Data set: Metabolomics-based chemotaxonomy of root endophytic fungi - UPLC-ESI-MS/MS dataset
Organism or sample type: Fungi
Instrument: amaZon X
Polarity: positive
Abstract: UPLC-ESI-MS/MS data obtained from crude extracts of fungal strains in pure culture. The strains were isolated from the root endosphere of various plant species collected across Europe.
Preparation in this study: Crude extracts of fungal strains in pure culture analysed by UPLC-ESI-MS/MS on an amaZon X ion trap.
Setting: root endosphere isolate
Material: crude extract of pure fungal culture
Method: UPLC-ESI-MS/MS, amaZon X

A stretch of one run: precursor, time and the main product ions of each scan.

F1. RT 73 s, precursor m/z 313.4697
strong (>30%): 227.086 267.162 296.286
medium (5-30%): 173.107 225.149 228.100 253.175 277.149 294.142 295.055

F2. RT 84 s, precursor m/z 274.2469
strong (>30%): 242.013
medium (5-30%): 243.006 256.034
weak (<5%): 241.065

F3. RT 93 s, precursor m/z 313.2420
strong (>30%): 227.176 251.095 253.192 267.113 295.109 296.216
medium (5-30%): 151.017 159.107 266.071 268.112

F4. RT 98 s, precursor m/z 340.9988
strong (>30%): 203.048 224.006 241.206 265.210 266.303 303.366 320.836 321.151 324.051 337.741

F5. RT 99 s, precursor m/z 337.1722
strong (>30%): 207.040 222.039 319.049
medium (5-30%): 208.116 290.055 303.304 305.028 319.916 321.130 331.100

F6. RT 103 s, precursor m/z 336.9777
strong (>30%): 207.049 222.017 316.990 319.051
medium (5-30%): 251.868 276.984 278.115 291.034 317.239 319.270

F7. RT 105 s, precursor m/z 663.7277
strong (>30%): 551.218 552.243 607.303
medium (5-30%): 495.179 496.192 551.375 553.238 603.132 608.296 645.085

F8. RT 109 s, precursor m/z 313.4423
strong (>30%): 137.115 171.061 227.153 228.041 253.103 257.224 267.132 277.128 294.245 295.127

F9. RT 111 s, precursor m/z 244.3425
strong (>30%): 171.928 215.094 224.084 226.136
medium (5-30%): 114.022 119.928 173.053 199.146 199.927 200.119

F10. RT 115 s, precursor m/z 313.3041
strong (>30%): 171.065 187.127 211.184 227.140 228.123 257.100 267.106 277.192 295.108 296.260

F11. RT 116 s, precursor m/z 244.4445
strong (>30%): 157.147 169.178 183.053 186.078 187.125 201.197 215.272 216.203 224.996 225.971

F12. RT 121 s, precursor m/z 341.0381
strong (>30%): 227.205 245.140 265.136 271.335 281.975 320.998 322.112 326.017 338.156
medium (5-30%): 321.160

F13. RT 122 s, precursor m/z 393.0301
strong (>30%): 148.980 268.164 376.289
medium (5-30%): 227.990 251.135 267.122 269.127 279.049 361.239 375.189

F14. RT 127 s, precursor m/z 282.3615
strong (>30%): 247.199 263.208 265.129 265.309
medium (5-30%): 109.111 125.062 209.018 221.231 264.196 266.133

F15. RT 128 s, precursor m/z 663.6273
strong (>30%): 551.240 607.296 608.278
medium (5-30%): 335.025 495.212 496.263 551.489 552.275 617.063 622.050

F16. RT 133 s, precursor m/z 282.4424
strong (>30%): 163.112 247.229 263.163 265.287
medium (5-30%): 111.108 137.069 149.165 177.086 199.102 245.267

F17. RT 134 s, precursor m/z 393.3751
strong (>30%): 267.094 268.185 269.176 334.085 335.193 376.141 377.251
medium (5-30%): 227.098 352.136 375.319

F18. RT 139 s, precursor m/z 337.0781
strong (>30%): 222.052 317.119 319.086
medium (5-30%): 207.073 207.992 238.005 277.010 293.760 308.141 320.039

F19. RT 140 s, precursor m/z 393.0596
strong (>30%): 148.972 268.109 269.212 376.269
medium (5-30%): 251.087 265.159 267.055 278.951 335.128 351.981

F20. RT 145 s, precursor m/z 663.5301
strong (>30%): 495.164 551.277 607.302
medium (5-30%): 334.173 335.138 497.240 549.197 552.215 608.390 625.116

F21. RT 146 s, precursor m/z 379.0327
strong (>30%): 171.086 185.046 195.156 197.074 199.119 210.998 251.061 253.135 293.034 334.090

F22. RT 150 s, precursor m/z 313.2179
strong (>30%): 149.104 227.086 228.176 229.107 255.981 267.166 294.049 295.207 296.286 297.080

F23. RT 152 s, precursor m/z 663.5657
strong (>30%): 551.320 607.320
medium (5-30%): 282.103 333.978 335.116 495.307 496.144 552.170 608.279 617.990

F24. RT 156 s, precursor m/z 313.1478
strong (>30%): 109.087 173.017 227.081 253.155 257.096 267.101 295.098 296.303 297.099
medium (5-30%): 213.031

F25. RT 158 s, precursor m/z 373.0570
strong (>30%): 225.087 253.131 345.136
medium (5-30%): 128.954 228.026 254.158 259.057 337.212 353.247 355.172

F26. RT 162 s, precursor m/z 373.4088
strong (>30%): 225.122 253.107 265.079 328.088 345.136 355.140
medium (5-30%): 218.143 326.933 327.155 346.135

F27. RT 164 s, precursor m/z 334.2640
strong (>30%): 188.004 286.991 314.329 314.974 317.120
medium (5-30%): 241.078 288.907 304.944 315.892 316.208

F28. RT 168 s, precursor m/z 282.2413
strong (>30%): 163.162 245.156 247.152 263.116 265.155
medium (5-30%): 123.105 135.032 165.002 205.065 248.114

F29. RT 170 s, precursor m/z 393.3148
strong (>30%): 251.135 268.100 335.211 376.326
medium (5-30%): 267.169 269.114 345.772 375.216 377.285 387.025

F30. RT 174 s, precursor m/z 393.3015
strong (>30%): 267.120 268.099 269.103 376.264
medium (5-30%): 149.046 236.108 251.071 291.190 374.203 375.082

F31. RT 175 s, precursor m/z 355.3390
strong (>30%): 265.083 327.117 337.139
medium (5-30%): 266.139 296.147 309.134 328.126 335.882 336.128 338.089

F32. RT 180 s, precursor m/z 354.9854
strong (>30%): 196.897 215.006 265.138 278.960 327.141 329.962 335.084 338.186 339.023
medium (5-30%): 337.171

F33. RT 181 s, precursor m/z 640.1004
strong (>30%): 196.112 214.141 310.089 427.238 603.201 622.065
medium (5-30%): 527.119 546.934 601.303 620.759

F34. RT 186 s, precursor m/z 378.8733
strong (>30%): 142.976 159.073 183.053 199.172 251.095 253.127 255.139 332.137 334.171 362.095

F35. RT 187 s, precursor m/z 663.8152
strong (>30%): 495.209 496.224 551.290 607.263
medium (5-30%): 336.198 376.710 464.080 552.288 608.218 608.427

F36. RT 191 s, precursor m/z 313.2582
strong (>30%): 155.084 185.152 225.034 227.223 239.130 249.018 293.274 294.013 296.301 297.270

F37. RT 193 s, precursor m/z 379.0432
strong (>30%): 159.164 197.097 226.063 251.151 252.202 253.156 254.127 295.226 334.010 372.178

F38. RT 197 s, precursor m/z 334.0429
strong (>30%): 216.016 314.247
medium (5-30%): 138.053 140.022 166.127 261.929 277.995 279.022 289.016 313.873

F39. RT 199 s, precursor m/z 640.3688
strong (>30%): 196.097 485.084 527.202 594.078
medium (5-30%): 223.964 250.147 310.095 404.210 538.022 594.715

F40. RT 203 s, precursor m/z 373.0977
strong (>30%): 355.126
medium (5-30%): 147.103 201.129 253.049 345.167 353.112 356.149
weak (<5%): 225.086 258.764 327.178

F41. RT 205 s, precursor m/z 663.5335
strong (>30%): 495.276 551.239 607.318
medium (5-30%): 336.110 337.147 497.135 552.281 570.678 608.350 629.185

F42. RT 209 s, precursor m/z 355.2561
strong (>30%): 253.110 295.078 310.179 327.169 335.989 336.223 339.140
medium (5-30%): 328.035 335.346 337.180

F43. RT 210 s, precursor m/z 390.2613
strong (>30%): 148.966 291.093 371.161 372.159 373.183
medium (5-30%): 196.149 222.073 227.116 273.958 387.784

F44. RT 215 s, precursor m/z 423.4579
strong (>30%): 334.107 336.129 377.996 404.167 405.893 407.142
medium (5-30%): 199.996 376.366 379.118 403.672

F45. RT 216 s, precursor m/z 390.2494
strong (>30%): 148.985 371.132 373.163
medium (5-30%): 255.150 345.991 363.103 381.360 387.113 388.199 388.652

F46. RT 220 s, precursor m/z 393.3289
strong (>30%): 216.039 300.084 375.038
medium (5-30%): 217.028 268.101 269.165 301.064 333.004 340.975 361.038

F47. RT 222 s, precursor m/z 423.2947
strong (>30%): 308.853 347.946 375.873 377.900 378.095 379.055 392.113 404.901 406.039 421.486

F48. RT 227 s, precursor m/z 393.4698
strong (>30%): 268.110 269.183 273.870 335.197 348.065 374.121 376.199 377.207
medium (5-30%): 215.990 323.142

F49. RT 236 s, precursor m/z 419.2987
strong (>30%): 401.116
medium (5-30%): 274.093 292.086 391.180 402.158
weak (<5%): 165.044 275.067 383.144

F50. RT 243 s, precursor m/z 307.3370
strong (>30%): 289.057
medium (5-30%): 233.003 246.973 290.070
weak (<5%): 194.924 243.034 271.023 272.026 288.694

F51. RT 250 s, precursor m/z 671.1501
strong (>30%): 347.003 633.813 636.070 644.468 645.147 651.970 652.171 654.059 654.390 655.434

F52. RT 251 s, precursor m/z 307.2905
strong (>30%): 289.058
medium (5-30%): 111.050 229.017 231.027 247.045 260.137 263.007 271.013 288.067 290.076

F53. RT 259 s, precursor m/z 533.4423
strong (>30%): 177.058 189.055 195.049 295.122 339.089 445.226 489.176 514.085 515.209 516.099

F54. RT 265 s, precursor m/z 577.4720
strong (>30%): 177.057 294.983 489.213 533.257
medium (5-30%): 215.054 220.858 283.078 327.127 339.084 560.144

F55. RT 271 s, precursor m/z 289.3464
strong (>30%): 205.013 232.994 271.033
medium (5-30%): 215.026 216.976 229.022 231.111 243.015 246.985 272.013

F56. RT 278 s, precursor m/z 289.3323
strong (>30%): 205.019 232.961 243.041 271.035
medium (5-30%): 121.113 206.022 229.051 230.993 246.998 271.998

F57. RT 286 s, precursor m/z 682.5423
strong (>30%): 665.290
medium (5-30%): 361.051 566.043 567.039 568.026 664.155 666.284
weak (<5%): 394.064 632.972 650.040

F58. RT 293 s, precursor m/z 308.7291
strong (>30%): 123.061 141.098 159.092 169.019 291.020
medium (5-30%): 151.031 249.083 263.017 273.065 289.062

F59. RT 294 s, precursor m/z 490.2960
strong (>30%): 309.056 336.030 337.023
medium (5-30%): 169.001 291.034 310.016 335.056 338.027 478.047
weak (<5%): 292.082

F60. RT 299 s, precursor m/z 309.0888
strong (>30%): 123.049 141.088 151.047 159.062 169.014 291.043
medium (5-30%): 160.038 249.110 273.109 292.051
